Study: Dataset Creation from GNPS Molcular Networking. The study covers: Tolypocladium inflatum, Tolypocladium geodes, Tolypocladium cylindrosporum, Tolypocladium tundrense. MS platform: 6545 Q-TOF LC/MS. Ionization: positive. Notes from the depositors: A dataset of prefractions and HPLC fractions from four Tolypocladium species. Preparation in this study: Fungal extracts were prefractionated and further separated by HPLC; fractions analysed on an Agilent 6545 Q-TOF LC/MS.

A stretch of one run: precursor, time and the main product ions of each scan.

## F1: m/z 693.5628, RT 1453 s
# mass,I(rel)
57.0703,435
396.2398,452
423.3069,765
483.2039,106
484.2064,119
553.2939,742
554.2930,1898
555.2914,265
623.3672,438
624.3704,121
693.5622,10000

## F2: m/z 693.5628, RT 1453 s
# mass,I(rel)
71.0832,129
73.0446,156
111.1177,1381
197.0755,281
268.0379,677
282.2841,338
311.2879,154
343.0601,495
403.2141,257
483.2147,1036
550.2191,492
553.2955,162
605.3926,156
693.5612,10000

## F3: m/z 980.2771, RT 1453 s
# mass,I(rel)
164.0583,2007
281.0488,3264
282.0513,2250
295.1053,2357
296.1018,2666
355.0704,6782
429.0880,10000
430.0916,3132
503.1061,5229
504.1002,2455
505.1021,4988
652.3759,2086
789.6230,1666
980.2692,4399

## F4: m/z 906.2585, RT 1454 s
# mass,I(rel)
73.0471,6777
85.0991,1532
111.1151,1942
147.0656,5107
221.0829,10000
281.0525,2200
341.0148,4160
342.0170,1992
343.0161,4946
355.0690,2235
356.0719,2280
357.0630,1661
400.9862,1494
429.0885,3953

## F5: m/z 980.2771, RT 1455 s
# mass,I(rel)
221.0845,3918
238.0742,2063
281.0516,10000
295.0995,3276
355.0701,4639
356.0659,2015
370.1162,1942
429.0866,6416
430.0928,2676
431.0972,2515
503.1091,4001
504.1067,6421
652.1394,1614
980.2706,6768

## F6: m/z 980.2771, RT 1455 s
# mass,I(rel)
73.0464,2839
147.0644,1672
207.0341,1444
221.0851,4670
281.0500,10000
282.0519,2632
341.0175,7798
355.0686,5981
356.0699,1924
415.0356,1405
429.0891,3875
430.0892,2830
431.0831,1560
474.9987,1338

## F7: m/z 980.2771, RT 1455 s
# mass,I(rel)
73.0459,10000
147.0641,6416
148.0645,2344
149.0454,966
207.0319,2153
221.0839,7749
223.0792,989
266.9974,1265
267.9987,918
281.0490,5967
283.0454,1188
326.9643,886
341.0163,3206
355.0706,1766

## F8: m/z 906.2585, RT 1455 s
# mass,I(rel)
101.0564,2864
156.0541,3279
221.0836,2272
281.0501,6890
295.1016,6118
355.0685,6440
356.0705,2363
357.0656,8979
429.0902,6504
430.0844,10000
431.0811,5815
432.0864,2778
463.3697,2729
906.2590,7759

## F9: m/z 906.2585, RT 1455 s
# mass,I(rel)
84.0879,3110
96.0886,2886
147.0637,5728
207.0323,5815
221.0845,7012
222.0842,4824
281.0519,5908
282.0495,4299
341.0195,7212
355.0698,7344
356.0689,10000
429.0857,8633
430.0877,3357
431.0847,4592

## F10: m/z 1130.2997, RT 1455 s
# mass,I(rel)
73.0456,2046
95.0838,1663
147.0649,1404
207.0294,1710
237.0787,3325
266.9961,2754
281.0503,2178
341.0154,1085
355.0690,10000
356.0670,2094
371.1003,3186
372.0994,1268
431.0854,1353
504.1076,1199

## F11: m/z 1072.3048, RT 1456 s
# mass,I(rel)
281.0510,3804
295.1034,2852
313.0930,2703
355.0699,5479
371.0993,10000
372.1012,7378
374.0989,6216
429.0881,3267
433.0770,1748
445.1192,6968
446.1192,4377
855.7111,1650
1037.2711,3586
1039.2606,1846

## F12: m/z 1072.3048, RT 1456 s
# mass,I(rel)
73.0470,7388
117.0887,4016
147.0630,6509
149.0631,3057
207.0321,3972
221.0829,4875
224.0660,5601
267.0013,9722
268.0027,2742
281.0508,9531
282.0467,3911
341.0155,10000
355.0688,2573
361.7918,3691

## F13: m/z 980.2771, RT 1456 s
# mass,I(rel)
221.0845,3997
281.0518,10000
295.1044,3018
355.0696,6973
357.0634,2284
369.1205,2642
429.0874,9351
430.0903,2478
431.0848,2532
445.1201,2673
503.1062,3162
504.1067,4336
963.2527,2478
980.2757,6973

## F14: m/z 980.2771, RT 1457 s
# mass,I(rel)
73.0468,1885
147.0653,3713
207.0309,1736
221.0841,6489
222.0847,2085
281.0499,10000
283.0462,1385
341.0191,2258
342.0170,1962
355.0680,4495
415.0356,2295
429.0878,2966
431.0839,1984
503.1010,1990

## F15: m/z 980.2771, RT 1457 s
# mass,I(rel)
73.0464,10000
147.0660,3220
207.0319,2104
221.0843,7563
223.0778,1566
267.0000,2037
281.0510,1926
282.0482,859
324.9873,1567
326.9645,1375
341.0172,3796
342.0159,1467
355.0681,1501
400.9834,1049

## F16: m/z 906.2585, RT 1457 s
# mass,I(rel)
73.0464,10000
95.0844,2001
109.1012,1538
111.0782,1636
147.0664,3540
207.0317,2893
221.0824,4004
266.9949,3545
281.0498,8901
282.0520,2583
326.9626,1372
328.9666,2581
341.0177,5322
385.1767,1674

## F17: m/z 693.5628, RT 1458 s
# mass,I(rel)
221.0841,72
255.1007,161
277.2121,338
416.1810,156
484.1990,60
491.8911,66
553.2870,215
554.2934,190
623.3690,91
624.3846,96
679.5993,82
693.5621,10000

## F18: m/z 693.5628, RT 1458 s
# mass,I(rel)
57.0335,123
70.0723,349
73.0457,411
74.0950,576
138.0282,421
175.1326,161
203.1759,293
309.0729,248
353.2578,103
413.1294,372
483.2133,535
553.2870,301
554.2943,315
693.5630,10000

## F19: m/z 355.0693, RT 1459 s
# mass,I(rel)
73.0470,10000
74.0452,2197
105.0708,704
107.0840,1646
160.1093,1418
195.8585,1438
220.1108,850
250.9604,1139
252.1069,536
265.1081,723
266.9959,543
273.1535,536
329.2149,530
342.2098,1123

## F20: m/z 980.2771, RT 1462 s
# mass,I(rel)
208.0294,1060
221.0842,4204
281.0507,5610
282.0528,1042
355.0699,5454
356.0676,3062
357.0694,1597
429.0881,5938
430.0879,2340
503.1034,2637
504.1076,1956
505.1079,1737
506.1054,1362
980.2745,10000

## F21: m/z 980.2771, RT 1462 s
# mass,I(rel)
73.0471,10000
74.0462,1516
147.0653,6309
207.0313,3425
208.0325,1343
221.0845,6577
222.0851,1866
281.0508,6558
282.0529,1676
326.9649,1376
341.0172,6196
343.0107,1407
355.0696,1891
400.9801,1610

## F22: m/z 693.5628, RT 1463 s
# mass,I(rel)
59.0587,163
343.2418,94
363.1666,210
383.2076,256
409.3018,52
416.2974,82
498.2776,57
532.4160,275
553.2885,568
554.2853,281
623.3701,100
624.3715,152
693.5635,10000

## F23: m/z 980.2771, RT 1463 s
# mass,I(rel)
221.0827,3164
281.0500,4319
282.0524,1265
295.1010,2030
341.0194,1049
355.0699,2937
356.0715,1956
357.0676,1713
369.1212,1273
429.0876,10000
430.0835,2266
503.1070,3206
504.1094,2581
980.2765,5693

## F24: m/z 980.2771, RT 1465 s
# mass,I(rel)
221.0850,4026
281.0504,4023
282.0491,1724
295.1029,1588
341.0161,1309
355.0697,5278
356.0704,2505
429.0883,10000
430.0923,2683
431.0879,1479
503.1075,6113
504.1040,2913
505.1042,2296
980.2786,8340

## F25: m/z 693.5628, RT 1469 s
# mass,I(rel)
254.2520,151
507.2383,65
524.2910,525
553.2870,1141
554.2938,330
573.4077,482
623.3693,188
624.3632,591
626.3677,379
638.4518,203
665.6309,342
693.5634,10000

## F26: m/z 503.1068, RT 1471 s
# mass,I(rel)
73.0457,2101
144.1744,681
147.0668,1403
221.0828,2122
223.0797,2008
275.2017,342
281.0504,10000
283.0517,540
328.8451,270
341.0165,1026
342.0171,399
400.9802,997
415.0376,1975
489.0531,483

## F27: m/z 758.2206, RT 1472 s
# mass,I(rel)
73.0470,9966
136.1194,2783
147.0647,3635
207.0320,3528
221.0842,3997
281.0521,2485
282.0491,2386
283.2610,1885
326.9634,6255
341.0164,10000
415.0291,5981
416.0303,1823
430.0892,3555
565.3099,1733

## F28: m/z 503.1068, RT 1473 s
# mass,I(rel)
101.0607,2238
112.0765,3318
147.0656,10000
222.0877,3105
281.0101,1740
281.0501,7271
282.0533,1613
283.0471,3464
326.9699,2096
357.2317,1797
415.0354,6025
416.0367,4312
417.0267,2113
503.1082,2852

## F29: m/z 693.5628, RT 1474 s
# mass,I(rel)
222.1574,387
237.2208,309
275.1452,629
358.1546,130
423.2767,538
426.3174,346
483.2130,425
487.2942,276
553.2841,480
555.2926,378
566.3326,89
624.3738,581
625.3650,239
693.5618,10000

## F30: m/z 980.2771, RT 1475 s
# mass,I(rel)
221.0841,3860
281.0504,6392
282.0510,1519
295.1036,1171
355.0699,6377
356.0717,1212
357.0672,955
429.0876,8926
430.0876,4082
431.0877,2590
503.1070,6631
504.1082,3376
505.1071,1139
980.2756,10000

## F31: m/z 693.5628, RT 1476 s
# mass,I(rel)
60.0543,432
69.0717,590
72.0875,340
83.0875,350
191.8758,266
231.2160,494
282.2742,854
328.0857,271
370.2025,388
374.0634,209
483.1975,308
555.2835,660
660.4382,254
693.5616,10000

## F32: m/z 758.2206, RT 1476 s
# mass,I(rel)
221.0844,6973
223.0795,2847
281.0509,10000
282.0489,2280
283.0477,1527
355.0697,5820
398.2563,1307
429.0873,6641
430.0887,1549
503.1071,8462
504.1086,3113
505.1030,1697
703.4872,1321
758.2245,6675

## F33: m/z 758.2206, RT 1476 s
# mass,I(rel)
73.0470,3916
147.0654,6143
221.0830,5562
266.9991,2156
281.0496,10000
282.0492,3459
283.0470,2377
326.9648,2288
328.9655,1921
341.0167,8018
342.0173,3042
355.0700,2974
415.0370,2412
429.0876,2979

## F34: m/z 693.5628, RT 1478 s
# mass,I(rel)
123.1172,262
284.8779,193
483.2070,475
553.2869,634
554.2856,550
555.2802,545
623.3674,185
647.5347,274
693.5637,10000

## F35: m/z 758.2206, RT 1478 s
# mass,I(rel)
221.0814,1200
281.0513,10000
282.0509,1516
355.0679,1996
357.0695,1769
369.1265,705
417.0309,1220
429.0881,6509
430.0838,1301
431.0838,1080
503.1072,5396
504.1113,2006
505.1038,2111
758.2205,5195

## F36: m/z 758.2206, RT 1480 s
# mass,I(rel)
221.0851,2952
223.0769,729
281.0498,10000
282.0502,1137
282.0644,1066
341.0167,1202
355.0697,1860
429.0858,3037
430.0870,1772
431.0841,1395
503.1088,5688
504.1069,2391
505.0999,1879
758.2251,3711

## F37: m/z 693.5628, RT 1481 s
# mass,I(rel)
57.0719,152
71.0858,838
311.2880,463
495.3113,422
498.4102,426
652.4586,618
693.5620,10000

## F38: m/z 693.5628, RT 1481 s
# mass,I(rel)
57.0331,8774
97.0996,10000
135.1152,3220
175.1128,475
196.1176,3315
201.0714,966
204.0632,3916
268.2651,1501
343.0494,6240

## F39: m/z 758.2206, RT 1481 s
# mass,I(rel)
147.0624,1185
221.0831,3933
265.0239,966
281.0498,8647
282.0520,1899
341.0151,1097
355.0686,1600
356.0753,1163
415.0354,944
429.0872,4036
431.0819,1396
503.1065,10000
504.1080,3669
758.2205,3979

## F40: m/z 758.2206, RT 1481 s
# mass,I(rel)
73.0471,7329
75.0445,1428
147.0641,6694
207.0328,2209
209.0342,1637
209.0794,1681
281.0501,10000
282.0526,2769
283.0482,1967
326.9654,1860
327.9683,1642
341.0175,5068
355.0683,2170
415.0388,1366

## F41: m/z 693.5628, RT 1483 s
# mass,I(rel)
553.2856,373
553.5245,125
563.3870,225
626.8178,156
676.4506,150
693.5620,10000

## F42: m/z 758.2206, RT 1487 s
# mass,I(rel)
147.0678,1392
221.0838,2593
281.0503,10000
282.0464,1826
283.0488,4070
355.0693,1053
356.0750,977
429.0841,2974
431.0926,2231
470.9247,1140
503.1073,2844
504.1050,7700
505.1024,1619
758.2205,3999

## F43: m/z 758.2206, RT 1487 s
# mass,I(rel)
73.0469,9292
135.0410,2177
147.0639,6226
148.0634,1781
207.0325,1763
221.0845,7915
223.0873,1388
281.0492,10000
282.0511,5381
335.2533,3408
341.0165,5518
342.0182,3999
415.0356,2627
461.9423,1549

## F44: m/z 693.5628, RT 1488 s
# mass,I(rel)
138.0564,595
138.0717,105
425.2771,320
554.2932,275
580.2231,260
693.5636,10000

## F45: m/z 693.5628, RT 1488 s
# mass,I(rel)
71.0846,1564
98.0592,910
99.0801,1489
187.1157,300
311.2940,647
438.3260,833
553.2953,181
693.5621,10000

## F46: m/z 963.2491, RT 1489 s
# mass,I(rel)
221.0835,3887
281.0506,10000
282.0471,1433
283.0482,1281
295.1040,2028
341.0191,1443
355.0686,6953
356.0683,2288
357.0668,1597
429.0888,7539
430.0855,3726
431.0848,2286
503.1090,6255
504.1061,2651

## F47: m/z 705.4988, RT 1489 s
# mass,I(rel)
71.0852,8154
79.0528,2644
209.1879,2695
251.0430,4248
264.2333,1696
327.0791,6865
328.0818,2952
329.0762,1857
453.2193,8608
453.3038,1791
454.2167,1790
579.3536,3708
580.3577,10000
629.5449,2891

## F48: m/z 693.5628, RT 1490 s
# mass,I(rel)
57.0678,804
171.0986,446
343.6879,216
353.1682,688
400.3601,364
513.4645,1186
624.3571,796
693.5611,10000

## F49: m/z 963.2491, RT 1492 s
# mass,I(rel)
221.0833,2261
222.0822,1752
281.0501,6367
282.0522,1975
295.1029,1591
341.0156,1181
355.0686,6631
357.0650,1135
369.1200,1193
429.0881,10000
430.0900,3350
431.0845,1351
503.1046,4978
504.1082,2881

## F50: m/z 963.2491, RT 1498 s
# mass,I(rel)
221.0848,3848
281.0500,10000
282.0511,2668
295.1038,2649
355.0683,5122
356.0706,1707
369.1195,1447
416.0380,1708
429.0880,8965
430.0879,4268
431.0854,3054
503.1052,4155
504.1053,3071
505.1045,2172

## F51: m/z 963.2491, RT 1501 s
# mass,I(rel)
73.0466,4363
147.0646,6401
207.0309,4800
221.0837,7114
281.0504,8872
282.0500,2130
283.0504,1768
341.0172,10000
342.0161,2551
343.0143,1730
355.0699,6470
357.0647,1942
429.0875,2313
430.0892,1808

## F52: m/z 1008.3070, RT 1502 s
# mass,I(rel)
283.0984,2861
356.0720,826
539.8018,917
605.4089,1554
928.6346,470
981.3248,577
1008.3115,10000

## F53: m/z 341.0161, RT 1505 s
# mass,I(rel)
73.0473,10000
97.1016,544
98.0572,1199
231.1049,654
255.0675,511
299.0510,686
313.1275,486
324.9877,1221
326.9929,204
341.0152,2327

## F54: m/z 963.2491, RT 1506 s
# mass,I(rel)
147.0668,1938
221.0844,2576
281.0512,5884
282.0509,2754
283.0507,1719
355.0691,7319
356.0721,2297
357.0668,3054
429.0870,10000
430.0910,4248
431.0855,3555
503.1077,3816
504.1071,2964
575.3871,1296

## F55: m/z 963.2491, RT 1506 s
# mass,I(rel)
73.0469,2871
147.0646,6289
207.0312,3713
221.0835,3604
281.0500,9849
282.0487,2703
283.0456,2026
326.9632,2825
341.0180,10000
342.0168,2043
343.0142,1344
355.0691,4329
356.0669,2334
357.0685,1710

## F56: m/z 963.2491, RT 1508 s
# mass,I(rel)
221.0833,4463
281.0499,9321
282.0539,2081
295.1019,2454
355.0674,10000
356.0666,1759
357.0690,1409
415.0331,1581
429.0870,7886
430.0895,6543
431.0879,3225
503.1119,3508
504.1082,3413
505.1029,2024

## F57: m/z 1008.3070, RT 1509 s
# mass,I(rel)
281.0493,1172
369.2714,632
429.0800,640
435.4665,661
585.4833,718
704.3810,1112
709.4675,551
832.2408,970
884.1534,894
1008.3102,10000

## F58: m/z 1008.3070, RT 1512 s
# mass,I(rel)
113.0605,3840
149.9260,4749
282.0549,267
521.6627,2029
810.4606,1109
928.8676,692
1008.3060,10000

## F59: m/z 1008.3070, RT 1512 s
# mass,I(rel)
64.9763,1143
99.0423,4436
194.0494,1857
198.1600,1212
216.1202,10000
261.9280,549
281.9533,4971
445.8701,2428
461.2021,1211
831.8098,898
895.9087,1191
918.8018,1404
962.8197,1467
969.6835,2751

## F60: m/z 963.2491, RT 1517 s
# mass,I(rel)
73.0470,1685
221.0817,3201
281.0479,4900
282.0525,3152
355.0687,3955
356.0695,2267
369.1207,1080
429.0887,10000
430.0838,1656
431.0857,1991
432.0887,1231
503.1078,3066
504.1046,1403
505.1016,1678

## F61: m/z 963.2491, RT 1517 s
# mass,I(rel)
73.0469,7412
74.0455,3635
147.0642,5610
221.0842,6182
281.0499,10000
282.0498,5112
341.0161,8408
342.0160,2135
343.0160,2375
355.0678,7959
356.0690,4321
357.0625,3899
415.0343,2181
418.0321,2332

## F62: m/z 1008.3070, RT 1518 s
# mass,I(rel)
220.0775,2185
668.8595,1398
771.6343,5122
840.9653,2489
949.2073,4150
983.2424,4048
1008.3040,10000

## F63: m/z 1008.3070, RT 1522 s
# mass,I(rel)
344.0699,4219
443.8019,3364
703.8696,1786
998.6281,10000
1008.3016,9380

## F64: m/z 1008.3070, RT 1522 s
# mass,I(rel)
101.0568,6890
133.0873,4800
226.9462,4731
313.2867,10000
362.9241,2791
464.8902,6250
551.8420,1417
552.3723,528
639.4426,2271
752.4412,7236

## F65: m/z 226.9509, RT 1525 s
# mass,I(rel)
66.0408,10000
100.9028,7173
129.0688,1768
130.0279,7578
140.9235,6558
183.0889,506

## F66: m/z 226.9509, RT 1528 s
# mass,I(rel)
79.0555,2318
90.9764,10000
141.1039,676
144.0812,4465
186.0766,4094
211.1106,9321
211.1534,4146

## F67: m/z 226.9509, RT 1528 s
# mass,I(rel)
55.0538,3147
68.0456,4131
90.0449,4177
118.0662,495
169.0879,10000

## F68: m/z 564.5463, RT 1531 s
# mass,I(rel)
59.0612,5400
102.0666,5928
158.9646,1830
281.2945,3579
282.2854,4011
299.3064,10000
300.3089,2482
309.3260,5981
310.3070,9624
310.3263,3884
327.3385,4246
328.3396,4446
506.1668,1749
564.5492,2031

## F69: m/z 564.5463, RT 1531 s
# mass,I(rel)
57.0725,470
89.0570,1449
90.9745,1698
114.0891,917
231.1210,538
281.2953,1884
282.2784,10000
283.2809,2368
288.2722,1257
299.3050,542
309.3247,3003
310.3096,6138
311.3143,3284
428.1808,926

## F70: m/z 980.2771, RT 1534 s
# mass,I(rel)
221.0850,2222
222.0840,1379
281.0514,10000
282.0520,1416
355.0683,6421
356.0687,3298
429.0880,6743
430.0883,2247
431.0859,1871
503.1046,4558
504.1062,5679
505.1056,3767
564.0814,1394
980.2766,9189

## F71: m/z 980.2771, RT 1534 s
# mass,I(rel)
73.0472,1693
147.0650,2642
207.0320,2771
221.0839,6157
266.9985,1236
281.0504,10000
282.0502,2959
295.1012,1727
341.0166,6572
342.0158,1192
355.0701,6353
356.0693,2705
429.0873,3162
503.1039,2520

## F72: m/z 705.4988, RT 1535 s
# mass,I(rel)
73.0638,2793
85.1024,825
133.0834,1594
141.1142,1099
184.0721,3267
279.1775,3049
453.2099,991
579.3533,2059
580.3602,1488
685.9493,761
705.4962,10000

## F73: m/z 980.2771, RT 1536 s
# mass,I(rel)
221.0838,6328
281.0509,9028
295.0981,1879
355.0689,5381
356.0717,1691
369.1196,2111
371.1255,2145
429.0879,10000
430.0895,2488
431.0898,2361
503.1069,6348
504.1064,4265
505.1034,3577
980.2737,8877

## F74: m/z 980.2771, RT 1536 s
# mass,I(rel)
221.0845,3438
222.0845,2125
281.0502,8066
295.1025,2771
296.0971,1400
297.0980,1954
355.0695,6855
429.0887,10000
430.0865,3831
503.1032,9116
504.1044,2910
505.1040,1503
520.3392,1649
980.2735,8564

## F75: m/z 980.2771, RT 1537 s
# mass,I(rel)
147.0637,1664
221.0832,2363
281.0494,4509
282.0512,3804
295.1046,3965
355.0689,10000
357.0659,1965
429.0880,9219
430.0875,6851
431.0792,2316
503.1031,4536
504.1064,6147
505.1051,2583
980.2762,6450

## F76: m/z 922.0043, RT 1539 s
# mass,I(rel)
921.7524,965
922.0114,10000
922.3194,186

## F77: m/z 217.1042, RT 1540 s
# mass,I(rel)
55.0538,10000
69.0326,6982
83.0842,6890
84.9378,2625
145.0673,5820
157.8680,2998

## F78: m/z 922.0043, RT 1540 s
# mass,I(rel)
583.7200,637
639.4953,192
709.0805,408
854.6351,816
883.9363,649
922.0104,10000

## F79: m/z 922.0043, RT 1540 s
# mass,I(rel)
214.9728,477
217.1303,1863
247.0068,417
250.9115,3420
270.9185,1389
321.9257,3408
398.0333,1608
515.9681,364
566.9645,996
677.9717,2163
678.1014,439
790.0341,1287
790.9814,903
922.0067,10000

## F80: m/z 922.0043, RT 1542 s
# mass,I(rel)
258.9631,256
413.9409,650
433.9450,328
492.3071,938
621.5900,480
641.5980,585
677.9688,360
718.5691,1008
862.0771,271
905.5732,1222
922.0066,10000

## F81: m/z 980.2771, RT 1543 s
# mass,I(rel)
221.0844,3850
281.0503,10000
295.0963,2292
355.0715,4214
356.0684,3567
357.0679,1873
371.1019,1819
429.0875,6895
430.0848,2203
503.1009,2539
504.1076,4788
726.1578,2773
965.2358,1582
980.2737,6855

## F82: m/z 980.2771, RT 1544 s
# mass,I(rel)
221.0840,2458
266.9976,2421
277.9255,4045
281.0496,6406
295.1031,2209
296.1026,4048
341.0163,2974
355.0688,6118
429.0869,9399
430.0910,2047
503.1100,3088
504.1089,9360
505.1036,2092
980.2782,10000

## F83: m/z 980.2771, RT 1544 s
# mass,I(rel)
147.0651,9141
148.0639,1886
221.0839,8525
266.9980,2378
281.0496,10000
282.0529,2803
341.0161,3906
342.0172,1619
355.0678,2881
356.0672,4514
357.0626,1914
417.0306,1666
429.0877,6016
430.0921,2468

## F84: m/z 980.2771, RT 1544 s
# mass,I(rel)
73.0458,9551
147.0638,10000
148.0636,1582
207.0319,2115
221.0848,6177
222.0829,1445
266.9980,1753
267.9948,1046
281.0495,3801
341.0158,4065
342.0165,1254
343.0079,1060
355.0691,3208
400.9843,1361

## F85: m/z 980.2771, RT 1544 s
# mass,I(rel)
73.0470,3633
147.0652,1740
207.0362,3708
221.0831,5503
281.0510,10000
283.0478,4182
341.0166,8125
342.0166,2786
355.0689,2764
356.0705,2021
415.0310,1794
430.0894,3635
431.0867,1904
503.1064,2339

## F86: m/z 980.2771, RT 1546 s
# mass,I(rel)
74.0465,1648
147.0652,2336
173.0907,1008
207.0325,1242
221.0830,4067
223.0757,1205
281.0498,10000
283.0487,1995
341.0181,3787
342.0169,970
355.0694,3657
356.0689,1305
415.0384,862
429.0866,2556

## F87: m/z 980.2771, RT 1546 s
# mass,I(rel)
148.0674,3386
221.0816,4358
267.0042,2239
281.0507,6084
295.1021,2998
355.0694,5249
356.0725,3643
357.0678,2839
388.6606,2568
429.0875,10000
430.0853,3669
503.1041,6826
504.1056,2561
980.2690,4377

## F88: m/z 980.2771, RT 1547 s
# mass,I(rel)
222.0815,3267
223.0808,6724
281.0504,8496
282.0468,4675
283.0452,3206
295.1060,5889
355.0672,3958
356.0627,3279
357.0566,3044
429.0940,5879
431.0881,3782
503.1003,10000
964.2463,2810
980.2737,6450

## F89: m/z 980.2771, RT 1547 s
# mass,I(rel)
73.0470,2612
74.0460,1544
222.0824,1534
281.0501,10000
283.0462,2261
295.1030,4160
341.0177,1748
342.0207,4492
343.0204,3123
355.0697,9087
357.0628,1515
369.1139,1975
415.0323,2749
429.0907,2615

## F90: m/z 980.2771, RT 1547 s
# mass,I(rel)
73.0465,6445
80.9471,2878
147.0637,10000
148.0598,2683
207.0308,4363
221.0813,6079
222.0826,2030
281.0535,4504
283.0457,1914
324.9876,2131
326.9630,6416
341.0172,2537
355.0694,1489
356.0660,1289

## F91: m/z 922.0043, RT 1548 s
# mass,I(rel)
229.2652,486
287.0342,1949
677.9855,430
691.5255,411
777.6581,941
789.9961,3428
916.1177,217
922.0143,10000
